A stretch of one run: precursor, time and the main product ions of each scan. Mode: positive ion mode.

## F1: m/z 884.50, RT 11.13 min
mz: 553.0586,554.0542,552.0540,551.0635,446.0545,555.0507,606.0551,499.0617,607.0591,445.0541,605.0555,472.5479,471.5550,473.5481,447.0501,608.0569,444.0489,500.0579,501.0457,579.5577,550.0607,578.5496,498.0475,713.0626
rel. int.: 100,82,77,59,53,52,50,48,48,46,45,41,40,37,35,34,33,31,30,30,30,27,27,27

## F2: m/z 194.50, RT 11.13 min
mz: 119.0467,91.0526,119.0498,192.1365,192.1326,192.1443,120.0523,72.0423,77.0370,77.0383,65.0358,67.9339,120.0477,65.0380,67.9316,72.0459,77.0346,90.8992,90.9005,90.9019,107.0486,131.9281,135.0457,92.0553,135.0424,192.1502,100.0706,105.0702
rel. int.: 100,81,74,27,21,14,9,9,8,8,7,6,6,6,5,5,5,5,5,5,5,5,5,4,4,4,4,4

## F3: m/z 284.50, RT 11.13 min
mz: 75.0249,117.0712,149.0192,201.0435,279.0863,242.2309,91.0526,270.3081,76.0252,242.2243,88.0626,71.0342,77.0210,147.1158,121.0978,179.0373,279.2772,74.0410,95.0815,135.0752,270.3011,271.3248,280.0957
rel. int.: 100,19,10,9,9,7,5,5,4,4,3,3,3,2,2,2,2,2,2,2,2,2,2

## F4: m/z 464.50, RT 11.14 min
mz: 177.0404,179.0391,285.0441,338.0512,181.0359,287.0409,283.0496,232.0443,283.0401,88.0613,230.0418,340.0485,336.0520,342.0386,71.0342,73.0322,289.0398,391.0469,234.0404,196.0648,105.0890,393.0550
rel. int.: 100,100,39,34,29,28,27,23,23,22,21,21,19,14,13,12,11,10,9,9,9,8

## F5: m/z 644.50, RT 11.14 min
mz: 338.0512,340.0433,285.0441,393.0494,339.0478,177.0423,179.0391,287.0432,336.0443,446.0449,391.0581,283.0496,342.0386,337.0483,341.0480,444.0572,448.0461,392.0489,232.0378,394.0484
rel. int.: 100,64,59,44,43,42,39,34,32,28,27,27,27,25,22,21,18,18,18,18

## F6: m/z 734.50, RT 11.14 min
mz: 338.0460,340.0459,391.0497,393.0466,446.0509,336.0495,444.0542,448.0491,342.0438,285.0441,395.0486,499.0515,283.0472,389.0523,501.0513,389.0579,287.0409,497.0589,442.0590,450.0457,503.0519,495.0640,495.0546,495.0703,289.0398,344.0372,397.0416,232.0421
rel. int.: 100,85,65,62,62,61,57,45,43,37,29,29,27,26,24,24,24,23,22,15,13,9,8,7,6,6,6,5

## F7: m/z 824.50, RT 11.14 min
mz: 446.0479,499.0578,444.0542,501.0544,497.0620,448.0461,393.0438,391.0553,338.0434,340.0433,552.0566,442.0561,503.0456,395.0458,550.0533,495.0609,450.0427,336.0495,605.0616,389.0523,607.0479,554.0402
rel. int.: 100,100,96,75,73,55,54,51,44,29,27,27,26,26,22,21,21,19,19,19,18,17

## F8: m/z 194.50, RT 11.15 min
mz: 119.0466,91.0511,192.1344,72.0398,72.0422,90.9018,77.0357,108.9600,120.0491,65.0380,92.0552,92.0580,135.0406,67.9327,77.0382,108.9571,67.9350,77.0332,90.8991,92.0525,107.0456,120.0460,135.0455,149.0174,65.0334,67.9292,92.0607,100.0733
rel. int.: 100,87,25,9,9,9,8,8,8,7,7,7,7,6,6,6,5,5,5,5,5,5,5,5,4,4,4,4

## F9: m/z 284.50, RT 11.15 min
mz: 75.0248,117.0711,149.0208,201.0394,279.0931,71.0353,242.2263,88.0612,95.0828,279.2793,73.0309,76.0227,179.0371,77.0221,91.0511,177.0365,69.0686,81.0674,90.0578,107.0850,147.1139,270.3102
rel. int.: 100,21,17,11,10,9,9,7,5,5,5,5,5,4,4,4,3,3,3,3,3,3

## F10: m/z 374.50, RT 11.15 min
mz: 75.0248,179.0390,177.0402,286.2168,340.3605,88.0599,181.0357,71.0341,353.1356,117.0742,117.0681,287.2175,90.0578,342.3646,91.0525,135.1144,341.3553,105.0860,73.0309,232.0484,285.0463,338.0380,340.0509,286.2383
rel. int.: 100,97,87,80,60,51,39,37,33,29,26,24,20,20,19,19,18,17,16,16,16,15,15,14

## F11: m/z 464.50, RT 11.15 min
mz: 177.0402,179.0371,285.0415,338.0458,340.0457,181.0319,88.0612,287.0454,283.0518,230.0459,232.0420,179.0503,71.0353,336.0467,234.0467,336.0596,196.0626,87.0436,342.0462,105.0889,90.0592
rel. int.: 100,99,36,28,27,26,23,22,21,18,15,14,12,12,10,10,10,9,9,9,9

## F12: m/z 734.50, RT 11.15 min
mz: 338.0484,340.0431,336.0493,391.0523,446.0507,444.0540,393.0492,448.0488,342.0410,285.0439,499.0544,395.0428,395.0484,497.0555,389.0549,501.0479,442.0617,283.0470,287.0383,450.0425,450.0515,503.0516,495.0606,289.0396,344.0396,397.0414,344.0448,397.0470
rel. int.: 100,83,63,62,58,57,57,41,39,32,30,28,27,26,25,24,23,22,20,17,15,13,11,7,6,6,5,5

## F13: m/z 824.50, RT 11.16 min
mz: 499.0544,497.0555,444.0540,446.0507,501.0510,448.0488,391.0495,393.0520,552.0530,503.0485,338.0484,442.0617,550.0596,340.0483,495.0606,605.0649,395.0456,551.0526,607.0580,450.0455,554.0532,389.0493,336.0467
rel. int.: 100,90,84,82,73,49,36,34,30,28,28,26,23,23,23,22,20,19,18,17,17,16,16

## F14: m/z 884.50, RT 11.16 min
mz: 553.0576,554.0532,552.0563,551.0691,555.0497,446.0536,607.0580,445.0532,606.0506,499.0576,605.0579,499.0450,471.5510,500.0569,608.0594,472.5531,501.0447,473.5471,444.0510,447.0462,498.0497
rel. int.: 100,92,83,59,58,58,58,57,56,54,52,42,42,40,39,39,37,36,36,35,35

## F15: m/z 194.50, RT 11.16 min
mz: 119.0485,119.0455,91.0528,192.1348,192.1387,119.0562,65.0371,120.0479,72.0414,77.0385,135.0427,149.0229,67.9341,77.0336,149.0195,92.0543,72.0450,90.9035,108.9604,120.0541,92.0570,92.8979,100.0737,90.9062,79.0522,107.0460,118.0641,131.9252
rel. int.: 100,86,74,29,25,23,11,11,8,8,8,7,5,5,5,5,5,5,5,4,4,4,4,4,4,4,4,4

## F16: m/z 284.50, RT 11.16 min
mz: 75.0240,117.0700,149.0195,201.0458,149.0247,242.2290,71.0357,201.0398,279.0889,242.2224,109.1003,76.0218,201.0518,279.0983,76.0242,76.0267,76.0291,88.0602,279.1054,71.0380,95.0832,95.0845,77.0212,91.0501,279.2751,279.2869,67.0546,69.0654
rel. int.: 100,13,9,9,6,6,6,5,5,5,5,5,5,5,4,4,4,3,3,3,3,3,3,3,3,3,2,2

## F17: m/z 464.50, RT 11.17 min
mz: 177.0425,179.0375,340.0435,285.0491,181.0323,338.0463,232.0403,287.0363,283.0451,87.0413,287.0483,71.0357,88.0602,283.0356,230.0442,336.0600,342.0388,196.0670,101.0554,234.0385,289.0424,90.0582,194.0655
rel. int.: 100,99,35,34,30,30,27,22,20,19,19,19,18,16,16,15,13,11,10,10,10,9,9

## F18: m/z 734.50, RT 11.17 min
mz: 338.0463,340.0435,336.0523,391.0499,446.0511,393.0468,444.0544,342.0414,448.0463,285.0444,499.0548,395.0432,287.0411,283.0498,497.0559,389.0553,501.0482,442.0592,389.0609,450.0489,450.0399,503.0457,503.0520,495.0610,503.0583,289.0400,232.0403,232.0446
rel. int.: 100,83,61,60,58,57,51,42,39,32,29,27,26,25,23,22,22,20,19,14,13,12,12,10,8,6,6,6

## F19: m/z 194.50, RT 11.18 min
mz: 119.0468,91.0527,192.1365,120.0493,72.0437,192.1482,65.0370,135.0425,92.0568,90.9007,92.0541,120.0462,77.0384,72.0413,100.0707,108.9558,120.0431,107.0502,108.9588,131.9234,131.9282,135.0457,135.0474,149.0176,149.0210,90.9074,67.9340,67.9364
rel. int.: 100,82,39,13,9,9,8,8,7,6,6,6,6,5,5,5,5,4,4,4,4,4,4,4,4,4,4,4

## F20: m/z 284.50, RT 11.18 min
mz: 75.0238,117.0698,117.0728,149.0193,242.2287,201.0435,149.0227,201.0515,242.2352,279.0932,201.0475,242.2221,76.0266,279.1003,76.0241,71.0367,95.0844,117.0805,109.0972,109.1002,81.0689,121.0994,76.0303,242.2177,81.0650,117.0637,69.0676,69.0699
rel. int.: 100,18,18,8,7,7,7,6,6,6,5,5,4,4,4,4,4,3,3,3,3,3,2,2,2,2,2,2

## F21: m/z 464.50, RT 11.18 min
mz: 177.0423,179.0392,285.0488,181.0359,338.0510,88.0614,340.0431,287.0407,232.0443,71.0344,230.0482,283.0566,87.0425,283.0400,342.0462,336.0544,289.0396,234.0403,194.0652,105.0891,90.0567,196.0687
rel. int.: 100,83,39,33,33,28,25,23,22,21,20,20,19,17,16,15,12,12,11,10,10,10

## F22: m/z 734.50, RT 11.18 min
mz: 338.0458,340.0431,336.0493,391.0494,393.0463,446.0505,444.0538,342.0410,448.0457,285.0440,499.0542,395.0455,389.0548,501.0508,497.0553,283.0471,442.0587,287.0407,450.0453,503.0514,503.0419,495.0604,495.0541,289.0396,232.0399,344.0422,397.0385,344.0343
rel. int.: 100,78,61,59,56,55,51,41,38,29,26,26,23,22,22,22,21,20,15,11,10,9,8,7,5,5,5,5

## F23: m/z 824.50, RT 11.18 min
mz: 446.0475,444.0538,499.0542,497.0584,391.0466,448.0457,338.0458,501.0540,393.0491,340.0483,552.0560,495.0541,442.0557,550.0527,503.0451,336.0518,605.0610,395.0427,389.0548,554.0430,450.0424,551.0655
rel. int.: 100,91,83,78,61,55,55,55,49,41,38,30,30,26,26,25,25,24,24,23,22,19

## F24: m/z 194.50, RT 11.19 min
mz: 119.0485,91.0528,192.1347,192.1405,120.0495,120.0541,72.0426,149.0229,65.0383,135.0394,65.0360,77.0373,135.0426,92.0570,65.0406,135.0475,67.9330,90.8995,100.0709,100.0737,108.9604,192.1523,67.9353,77.0410,107.0460,107.0518,118.0641,90.9062
rel. int.: 100,72,27,24,12,12,7,7,7,6,6,6,6,5,5,5,4,4,4,4,4,4,4,4,4,4,3,3

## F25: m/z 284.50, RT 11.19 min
mz: 75.0252,117.0730,149.0212,279.0910,149.0246,201.0477,201.0437,242.2310,201.0397,117.0791,71.0357,279.0957,76.0255,242.2222,71.0393,88.0616,279.0839,95.0846,76.0292,88.0563,69.0689,77.0237,239.2349,149.0315,279.1051,73.0325,239.2306,118.0748
rel. int.: 100,19,8,7,7,6,5,5,5,5,5,5,4,4,4,4,4,3,3,3,3,3,3,3,2,2,2,2

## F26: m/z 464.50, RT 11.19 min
mz: 179.0393,177.0406,285.0465,181.0360,338.0433,283.0496,340.0484,88.0629,232.0423,287.0456,336.0494,177.0537,71.0357,230.0462,87.0413,105.0878,194.0713,196.0629,234.0383,342.0490,393.0408
rel. int.: 100,92,35,30,29,28,26,26,21,21,18,18,16,16,13,11,9,9,9,9,9

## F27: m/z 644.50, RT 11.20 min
mz: 338.0433,340.0432,285.0489,339.0477,179.0393,393.0436,444.0539,336.0468,287.0432,342.0411,177.0443,391.0467,283.0496,341.0401,446.0535,448.0487,392.0515,286.0404,395.0484
rel. int.: 100,97,64,55,48,47,46,42,39,39,38,37,35,31,29,23,23,22,22

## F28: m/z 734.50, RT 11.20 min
mz: 338.0459,340.0432,336.0494,391.0495,393.0464,446.0505,444.0539,342.0437,448.0457,285.0441,395.0456,499.0511,389.0549,283.0472,442.0557,501.0476,287.0432,497.0553,501.0540,450.0454,503.0482,495.0635,495.0541,344.0370,289.0398,344.0423,495.0698,397.0414
rel. int.: 100,83,62,56,55,51,48,41,38,32,28,26,23,23,22,21,21,19,19,13,12,8,7,6,6,6,5,5

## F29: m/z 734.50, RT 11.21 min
mz: 338.0464,340.0437,336.0525,391.0500,446.0512,393.0498,444.0545,342.0416,448.0494,285.0446,499.0549,395.0434,497.0560,501.0515,283.0477,389.0527,287.0413,442.0593,450.0490,503.0490,495.0611,495.0548,344.0402,232.0426,397.0420,289.0402,397.0363,230.0444
rel. int.: 100,79,61,58,57,53,52,41,39,31,28,25,24,23,21,21,21,20,15,14,9,8,6,6,6,5,5,4

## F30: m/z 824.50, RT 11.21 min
mz: 499.0581,446.0542,497.0623,444.0515,501.0484,391.0529,448.0464,338.0464,393.0470,552.0634,340.0437,503.0458,605.0652,495.0642,550.0568,442.0623,603.0546,336.0473,607.0550,554.0603,551.0663,395.0461,389.0527,711.0594
rel. int.: 100,89,79,73,62,47,43,40,36,34,34,32,30,25,24,23,22,21,20,19,19,18,18,17

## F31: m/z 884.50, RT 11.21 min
mz: 553.0547,552.0568,554.0570,446.0542,445.0508,607.0550,551.0497,606.0580,605.0514,608.0667,555.0535,447.0557,471.5485,473.5538,499.0486,472.5537,604.0630,713.0618,444.0545,470.5505,715.0594,578.5694
rel. int.: 100,96,87,75,74,73,73,69,62,60,59,55,52,52,51,50,50,46,45,45,41,41

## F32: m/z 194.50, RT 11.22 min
mz: 119.0471,91.0529,192.1388,192.1310,120.0511,65.0372,72.0451,120.0573,72.0415,120.0465,92.0557,135.0427,100.0752,135.0395,67.9319,77.0374,107.0490,92.0530,108.9605,149.0213,149.0265,90.9036,92.0584,77.0337,77.0411,90.9009,107.0461,108.9575
rel. int.: 100,81,29,18,10,7,7,7,6,6,6,6,5,5,4,4,4,4,4,4,4,4,3,3,3,3,3,3

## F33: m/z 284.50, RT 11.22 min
mz: 75.0240,117.0716,76.0255,149.0247,242.2247,279.0866,242.2290,149.0213,201.0479,109.0989,242.2334,201.0419,279.0913,71.0357,76.0280,279.0984,149.0144,77.0238,76.0218,95.0832,242.2181,201.0539,109.0945,71.0334,67.0524,81.0653,77.0176,71.0845
rel. int.: 100,20,6,6,6,6,5,5,5,4,4,4,4,4,4,3,3,3,3,3,2,2,2,2,2,2,2,2

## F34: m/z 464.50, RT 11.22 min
mz: 177.0426,179.0395,285.0420,181.0343,181.0381,88.0616,338.0463,181.0305,340.0540,338.0566,287.0483,287.0388,287.0435,340.0435,283.0499,232.0403,230.0464,232.0446,283.0404,336.0497,283.0570,71.0357,232.0489,105.0879,88.0656,287.0531,230.0507,196.0671
rel. int.: 100,97,34,33,33,28,28,25,22,21,21,20,20,20,19,19,19,18,18,17,16,15,15,14,14,12,12,11

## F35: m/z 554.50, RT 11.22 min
mz: 338.0463,101.0583,177.0388,340.0461,285.0468,179.0376,287.0459,336.0549,283.0451,339.0455,342.0415,393.0468,181.0362,391.0555,446.0451,337.0563,230.0443,232.0446,444.0514
rel. int.: 100,87,66,63,63,62,56,47,38,37,32,31,27,27,25,21,21,21,21

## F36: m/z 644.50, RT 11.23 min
mz: 338.0489,340.0487,285.0492,339.0455,179.0414,177.0426,393.0468,283.0475,391.0471,446.0511,336.0549,287.0459,342.0415,444.0484,448.0462,337.0511,101.0597,392.0575,336.0394,232.0446,341.0405
rel. int.: 100,84,69,53,49,49,48,46,42,42,37,33,33,31,31,28,25,25,24,23,22

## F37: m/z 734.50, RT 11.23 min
mz: 338.0463,340.0435,336.0497,393.0468,391.0499,446.0511,444.0544,342.0415,448.0492,285.0420,395.0460,499.0548,287.0411,283.0475,389.0525,497.0558,501.0545,442.0592,503.0488,450.0429,289.0377,450.0579,495.0609,344.0400,495.0547,344.0453,397.0418,232.0403
rel. int.: 100,91,69,61,58,53,50,45,40,33,28,26,25,24,23,22,20,19,13,12,8,7,7,7,7,6,6,6

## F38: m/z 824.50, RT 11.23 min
mz: 446.0540,499.0579,444.0514,497.0558,501.0514,338.0489,448.0462,393.0440,391.0583,340.0435,503.0425,550.0566,442.0562,605.0547,552.0599,495.0547,603.0613,450.0309,551.0463,395.0432
rel. int.: 100,98,93,78,65,61,53,48,48,35,35,33,32,31,30,25,24,24,23,22

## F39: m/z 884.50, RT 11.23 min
mz: 552.0566,553.0546,554.0502,551.0562,605.0616,607.0549,606.0613,555.0533,607.0687,446.0481,499.0579,471.5606,472.5535,447.0555,445.0566,608.0527,556.0441,500.0573,550.0666,609.0548,578.5523,473.5475,473.5629,579.5570
rel. int.: 100,95,89,62,61,57,54,54,52,52,47,44,43,43,41,38,36,36,34,34,34,34,34,34

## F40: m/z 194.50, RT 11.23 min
mz: 119.0486,91.0529,192.1368,192.1407,120.0510,92.0556,72.0414,65.0360,120.0541,92.0583,120.0464,77.0373,100.0723,65.0395,149.0212,90.9008,100.0766,107.0460,107.0475,107.0489,135.0427,135.0443,149.0178,67.0535,77.0336,77.0410,81.0703,108.9604
rel. int.: 100,84,26,20,11,9,8,8,7,7,5,5,5,4,4,3,3,3,3,3,3,3,3,3,3,3,3,3

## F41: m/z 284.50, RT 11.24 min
mz: 75.0240,256.2975,117.0715,256.3043,130.0847,130.0815,256.3088,76.0267,257.2988,149.0212,149.0230,76.0218,242.2246,242.2290,201.0418,279.0936,76.0243,242.2356,201.0478,71.0345,242.2202,88.0602,60.0780,60.0802,279.0865,91.0542,109.0989,117.0807
rel. int.: 100,18,15,14,13,11,10,8,6,6,6,6,6,6,6,5,5,5,5,4,4,4,4,4,3,3,3,3

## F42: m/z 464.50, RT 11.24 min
mz: 177.0426,179.0394,285.0444,338.0540,340.0409,181.0399,287.0411,232.0403,336.0445,88.0602,283.0427,71.0369,283.0522,230.0421,336.0548,342.0440,234.0385,135.1132,101.0611,121.0981,196.0650,90.0596
rel. int.: 100,89,37,30,28,25,25,23,22,21,21,20,20,18,16,15,14,13,12,11,11,10

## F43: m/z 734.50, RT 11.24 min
mz: 338.0462,340.0435,336.0497,446.0510,393.0468,391.0527,444.0573,448.0492,342.0414,285.0444,499.0516,497.0558,395.0460,497.0621,287.0435,501.0514,283.0475,442.0621,442.0562,389.0553,450.0459,450.0518,503.0519,503.0583,495.0641,495.0578,344.0400,495.0515
rel. int.: 100,84,66,63,59,58,57,46,41,37,33,31,28,28,27,27,27,26,26,23,18,16,15,11,10,10,9,8

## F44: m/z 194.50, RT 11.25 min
mz: 119.0460,119.0491,91.0520,192.1373,192.1432,72.0431,120.0516,92.0561,65.0376,120.0485,77.0353,77.0390,135.0432,149.0218,149.0235,67.9335,67.9358,135.0465,90.9000,92.0602,92.0615,100.0742,107.0465,72.0479,75.0232,75.0245,79.0515,100.0771
rel. int.: 100,95,83,26,17,9,8,8,7,7,7,6,6,5,5,4,4,4,4,4,4,4,4,3,3,3,3,3

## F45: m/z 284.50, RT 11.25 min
mz: 75.0245,91.0533,212.2358,130.0853,117.0720,256.3003,213.2398,242.2273,258.2732,92.0548,149.0218,201.0444,76.0259,259.1648,279.0918,131.0862,257.3016,74.0248
rel. int.: 100,66,38,15,12,8,5,5,5,5,4,4,3,3,3,2,2,2

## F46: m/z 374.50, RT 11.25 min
mz: 286.2154,286.2225,75.0245,177.0412,179.0419,117.0705,340.3562,88.0607,117.0675,88.0634,177.0525,71.0361,287.2185,342.3681,155.1410,181.0405,342.3759,287.2257,340.3614,285.0473,342.3603,340.3484,340.3666,155.1462,242.2229,119.0876,90.0574,242.2295
rel. int.: 100,79,69,38,37,25,23,23,20,20,20,20,18,17,16,16,16,15,14,14,13,13,12,11,11,10,10,9

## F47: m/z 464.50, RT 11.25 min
mz: 177.0431,179.0381,177.0468,285.0449,181.0348,338.0493,283.0361,181.0405,230.0448,340.0466,88.0620,287.0416,338.0571,340.0388,287.0464,340.0544,71.0350,338.0416,283.0456,283.0504,338.0364,342.0367,283.0599,135.1154,232.0451,88.0660,336.0476,232.0408
rel. int.: 100,91,65,39,32,32,28,27,26,25,25,24,24,22,20,20,20,19,19,19,18,17,17,16,15,14,14,14

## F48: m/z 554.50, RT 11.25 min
mz: 101.0573,338.0442,285.0425,340.0492,179.0381,177.0412,393.0389,217.1401,159.0996,287.0345,287.0464,336.0476,342.0420,283.0480,339.0460,87.0458,117.0873,391.0504,275.1868,444.0577,446.0574
rel. int.: 100,26,23,19,18,17,16,15,12,11,11,11,11,10,9,8,8,7,7,7,7

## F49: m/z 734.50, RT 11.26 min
mz: 338.0468,340.0440,336.0502,391.0504,446.0485,393.0472,444.0548,342.0420,448.0466,285.0449,395.0464,499.0551,287.0416,389.0558,497.0531,499.0488,283.0504,501.0486,497.0594,442.0596,450.0433,503.0523,450.0493,503.0460,495.0582,503.0587,289.0406,397.0395
rel. int.: 100,84,64,55,54,53,46,40,36,33,27,25,24,22,22,21,21,20,20,19,13,12,11,11,8,7,7,6

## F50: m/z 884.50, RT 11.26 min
mz: 552.0602,553.0582,554.0572,446.0544,607.0482,445.0511,472.5478,551.0565,605.0620,606.0685,499.0551,555.0470,608.0530,447.0470,471.5518,473.5540,713.0580,501.0549,473.5417,444.0518,448.0526,500.0482,604.0562
rel. int.: 100,94,89,86,76,70,70,70,62,61,59,56,56,55,53,53,50,46,45,44,43,42,41

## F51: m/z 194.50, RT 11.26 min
mz: 119.0455,91.0528,192.1350,72.0437,92.0569,65.0359,120.0526,71.0332,131.9301,77.0372,135.0427,149.0213,67.9317,65.0405,100.0723,108.9589,135.0378,90.8994,107.0489,118.0672,66.0408,75.0239,77.0335,93.0679,130.0671
rel. int.: 100,90,29,13,11,11,9,6,6,6,6,6,5,4,4,4,4,4,4,3,3,3,3,3,2

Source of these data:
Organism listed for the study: Water
Study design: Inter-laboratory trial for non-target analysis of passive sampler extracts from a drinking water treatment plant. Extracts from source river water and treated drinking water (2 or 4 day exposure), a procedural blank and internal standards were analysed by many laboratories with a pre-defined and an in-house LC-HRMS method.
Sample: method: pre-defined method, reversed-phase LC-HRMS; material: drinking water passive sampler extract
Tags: Network
MassIVE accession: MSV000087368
